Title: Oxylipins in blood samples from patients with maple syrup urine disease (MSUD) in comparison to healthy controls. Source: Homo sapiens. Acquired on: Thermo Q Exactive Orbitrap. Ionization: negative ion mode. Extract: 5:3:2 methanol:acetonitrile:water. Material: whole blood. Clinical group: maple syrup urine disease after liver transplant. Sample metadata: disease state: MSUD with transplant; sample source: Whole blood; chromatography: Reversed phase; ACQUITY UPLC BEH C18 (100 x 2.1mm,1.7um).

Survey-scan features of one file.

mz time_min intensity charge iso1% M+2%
106.040 0.05 3.4e6 - - -
106.040 0.36 8.7e6 - - -
175.062 0.37 7.1e5 - - -
106.040 0.41 1.0e7 1 6 -
109.039 0.41 4.2e6 - - -
136.050 0.41 1.9e6 1 7 -
148.051 0.41 1.8e6 - - -
122.035 0.41 1.7e6 - - -
163.062 0.41 1.4e6 1 7 -
134.035 0.41 1.2e6 - - -
145.051 0.41 9.6e5 - - -
107.024 0.41 9.4e5 - - -
140.045 0.41 8.9e5 - - -
107.035 0.41 7.8e5 - - -
121.051 0.41 7.3e5 - - -
137.034 0.41 7.1e5 - - -
164.046 0.41 6.9e5 - - -
113.034 0.41 6.9e5 - - -
152.045 0.41 6.5e5 - - -
111.019 0.41 6.5e5 - - -
166.061 0.41 6.4e5 - - -
118.040 0.41 6.3e5 - - -
164.934 0.52 1.9e6 1 13 13
158.978 0.54 2.3e7 - - -
387.941 0.54 1.9e6 - - -
278.915 0.54 1.0e6 1 21 29
294.893 0.54 7.1e5 1 15 19
131.983 0.55 8.4e5 - - -
386.940 0.55 4.2e6 - - -
388.937 0.55 1.7e6 1 31 12
516.897 0.56 1.9e6 1 45 43
532.875 0.56 1.2e6 1 36 34
402.917 0.56 6.7e6 1 31 27
418.895 0.56 2.6e6 1 20 17
500.920 0.56 8.3e5 - - -
272.959 0.57 2.9e7 1 27 26
158.978 0.57 2.4e7 1 2 14
174.955 0.57 1.6e7 1 4 1
288.937 0.57 1.6e7 1 16 14
130.982 0.57 6.6e6 1 2 15
244.964 0.57 3.1e6 1 23 29
304.914 0.57 3.0e6 - - -
146.960 0.57 2.7e6 - - -
262.930 0.57 2.0e6 1 24 52
114.987 0.57 7.7e5 1 12 -
159.978 0.57 2.8e6 1 14 4
470.904 0.57 1.2e6 1 31 28
356.924 0.58 1.6e6 1 18 15
340.947 0.58 1.2e6 1 32 28
486.881 0.58 7.6e5 - - -
424.909 0.58 1.9e6 - - -
408.934 0.58 1.3e6 1 29 24
440.884 0.58 1.2e6 - - -
492.897 0.58 8.3e5 - - -
226.966 0.59 9.4e6 1 12 13
294.954 0.59 4.4e6 1 14 13
378.915 0.59 3.7e6 1 17 17
362.941 0.59 2.8e6 - - -
310.928 0.59 2.3e6 - - -
394.890 0.59 2.3e6 - - -
242.944 0.59 1.5e6 - - -
462.878 0.59 9.2e5 - - -
508.871 0.59 9.0e5 - - -
446.903 0.59 8.6e5 - - -
242.939 0.59 8.1e5 - - -
326.903 0.59 7.3e5 - - -
112.984 0.60 8.9e6 1 3 -
264.935 0.60 1.8e6 - - -
248.960 0.60 1.8e6 - - -
180.972 0.60 1.4e6 - - -
332.922 0.60 1.2e6 - - -
348.896 0.60 1.0e6 - - -
280.909 0.60 7.2e5 - - -
196.946 0.60 6.8e5 - - -
128.958 0.60 2.6e6 - - -
348.001 0.60 1.1e6 - - -
148.949 0.61 1.9e6 1 12 47
164.926 0.61 1.1e6 - - -
216.937 0.61 9.1e5 - - -
254.906 0.61 7.4e5 - - -
338.989 0.62 3.1e7 1 7 3
225.061 0.62 4.1e6 1 9 -
102.955 0.62 3.7e6 - - -
166.974 0.62 3.5e6 - - -
157.011 0.62 2.2e6 - - -
565.048 0.62 1.5e6 1 14 -
318.810 0.62 6.8e5 - - -
604.071 0.62 6.5e5 - - -
264.952 0.62 3.5e7 1 4 2
286.934 0.62 4.4e6 - - -
360.971 0.62 3.3e6 - - -
558.065 0.62 7.6e5 - - -
305.070 0.62 6.4e5 - - -
308.979 0.62 6.3e5 - - -
611.145 0.63 6.9e6 1 27 10
426.023 0.63 3.5e6 1 12 -
376.945 0.63 2.7e6 1 7 7
505.989 0.63 1.3e6 - - -
324.890 0.63 1.0e6 - - -
273.073 0.63 8.6e5 - - -
